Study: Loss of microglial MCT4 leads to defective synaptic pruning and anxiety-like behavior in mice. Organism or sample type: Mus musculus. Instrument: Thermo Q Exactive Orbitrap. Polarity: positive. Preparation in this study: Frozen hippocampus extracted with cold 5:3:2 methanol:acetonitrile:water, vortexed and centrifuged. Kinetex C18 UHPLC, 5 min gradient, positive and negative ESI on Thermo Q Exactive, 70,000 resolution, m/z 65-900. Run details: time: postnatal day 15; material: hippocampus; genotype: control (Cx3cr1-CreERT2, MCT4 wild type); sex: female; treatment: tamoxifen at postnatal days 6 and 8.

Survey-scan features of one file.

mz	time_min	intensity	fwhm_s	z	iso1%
719.578	2.89	3.8e3	7	1	40
822.530	2.89	3.8e3	12	-	-
401.727	2.89	3.5e3	7	-	-
81.729	2.89	3.4e3	7	-	-
276.872	2.89	3.2e3	4	-	-
397.325	2.89	2.9e3	3	-	-
87.510	2.89	2.7e3	4	-	-
789.524	2.89	2.7e3	10	-	-
226.952	2.89	2.7e3	19	-	-
614.181	2.89	2.6e3	8	-	-
111.092	2.89	2.3e3	7	-	-
111.522	2.89	2.3e3	3	-	-
110.522	2.90	7.4e3	3	-	-
131.035	2.90	2.2e3	6	-	-
274.274	2.91	1.6e4	11	-	-
754.539	2.91	8.0e3	9	1	49
356.201	2.91	6.5e3	6	1	22
81.617	2.91	5.6e3	4	-	-
290.269	2.91	3.9e3	12	-	-
298.347	2.91	3.1e3	14	-	-
82.279	2.91	3.0e3	3	-	-
272.259	2.91	2.9e3	9	-	-
124.087	2.91	9.0e4	4	-	-
411.362	2.91	1.1e4	3	1	36
393.352	2.91	2.9e3	2	-	-
421.285	2.92	2.9e4	4	1	29
383.331	2.92	1.4e4	5	1	36
381.316	2.92	6.6e3	4	1	41
530.324	2.93	7.6e3	5	-	-
284.295	2.93	3.7e3	5	-	-
837.526	2.93	3.5e3	7	-	-
110.522	2.94	4.6e3	4	-	-
69.045	2.95	6.7e4	3	-	-
179.093	2.95	4.3e3	4	-	-
270.279	2.96	4.8e4	3	1	18
228.196	2.96	1.0e4	3	-	-
836.523	2.96	7.9e3	6	-	-
244.191	2.96	6.2e3	2	-	-
226.181	2.96	4.4e3	2	-	-
394.405	2.98	2.6e3	3	-	-
84.731	2.99	2.9e3	4	-	-
369.352	3.00	8.1e4	4	1	31
122.925	3.00	3.3e4	6	-	-
103.955	3.00	2.5e4	6	-	-
820.526	3.00	1.7e4	5	-	-
144.988	3.00	5.3e3	6	-	-
824.557	3.00	4.4e3	7	-	-
368.353	3.00	4.3e3	3	-	-
276.872	3.00	3.2e3	5	-	-
83.280	3.00	2.6e3	4	-	-
410.848	3.00	2.6e3	10	-	-
518.322	3.00	2.3e3	8	-	-
104.107	3.02	1.9e5	3	1	5
74.071	3.02	8.4e4	2	-	-
83.058	3.02	1.3e4	8	-	-
88.112	3.02	7.6e3	2	-	-
106.951	3.02	6.7e3	4	-	-
256.264	3.02	4.7e3	3	-	-
132.035	3.02	2.6e3	11	-	-
79.990	3.02	3.2e4	6	-	-
85.040	3.02	1.3e4	3	-	-
270.279	3.02	1.1e4	2	-	-
100.063	3.02	1.1e4	3	-	-
342.337	3.02	8.9e3	4	-	-
140.082	3.02	7.3e3	4	-	-
156.042	3.02	4.8e3	3	-	-
99.055	3.02	3.5e3	2	-	-
822.529	3.02	3.1e3	9	-	-
101.071	3.03	7.2e5	11	-	-
748.529	3.03	1.9e5	14	1	45
69.045	3.03	1.3e5	7	-	-
366.373	3.03	9.6e4	3	1	21
284.295	3.03	9.4e4	2	1	17
114.066	3.03	8.5e4	5	-	-
110.020	3.03	6.5e4	8	-	-
774.544	3.03	5.9e4	13	1	50
735.574	3.03	4.9e4	13	-	-
787.605	3.03	4.8e4	14	-	-
76.039	3.03	2.5e4	23	-	-
74.097	3.03	2.5e4	11	-	-
789.621	3.03	2.4e4	13	-	-
86.951	3.03	2.4e4	13	-	-
84.058	3.03	2.2e4	6	-	-
102.091	3.03	1.9e4	7	-	-
213.147	3.03	1.4e4	39	-	-
73.029	3.03	1.3e4	26	-	-
752.560	3.03	1.1e4	12	-	-
358.217	3.03	9.5e3	5	1	33
207.124	3.03	9.0e3	48	-	-
89.841	3.03	9.0e3	5	-	-
187.127	3.03	8.6e3	18	-	-
184.074	3.03	7.6e3	3	-	-
731.543	3.03	7.5e3	6	-	-
778.573	3.03	6.4e3	13	-	-
732.554	3.03	6.4e3	14	-	-
781.558	3.03	6.3e3	5	-	-
86.949	3.03	5.0e3	16	-	-
550.629	3.03	4.9e3	3	-	-
87.399	3.03	4.8e3	5	-	-
93.057	3.03	4.8e3	18	-	-
